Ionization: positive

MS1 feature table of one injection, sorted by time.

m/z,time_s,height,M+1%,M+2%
140.992,187,8.4e1,-,-
425.050,188,1.2e2,18,48
384.024,188,1.0e2,-,-
389.001,188,1.0e2,-,-
339.986,188,6.8e1,-,-
155.032,188,5.6e1,-,-
629.066,188,4.5e1,-,-
251.976,188,4.4e1,-,-
139.988,188,9.4e1,-,-
154.026,188,8.1e1,-,-
485.152,188,6.2e1,-,-
383.835,188,4.0e1,-,-
390.999,189,4.9e1,-,-
191.034,189,1.1e2,-,-
185.972,189,5.1e1,-,-
177.055,190,4.0e1,-,-
186.969,191,1.3e2,-,-
114.960,191,6.8e1,-,-
422.137,191,6.8e1,-,-
125.966,191,6.5e1,-,-
307.170,191,5.2e1,-,-
140.952,191,8.9e1,-,-
101.966,192,9.0e1,-,-
147.938,192,6.9e1,-,-
333.144,192,6.8e1,-,-
297.087,192,4.4e1,-,-
277.165,193,6.7e1,-,-
178.989,193,4.7e1,-,-
607.272,193,3.5e1,-,-
182.963,195,6.8e1,-,-
140.994,196,1.1e2,-,-
176.966,196,6.5e1,-,-
279.137,197,8.3e1,-,-
339.056,197,6.5e1,-,-
429.006,197,5.8e1,-,-
383.842,197,4.2e1,-,-
470.074,199,1.4e2,-,-
554.033,199,1.1e2,-,-
310.024,199,9.7e1,-,-
532.065,199,4.3e1,-,-
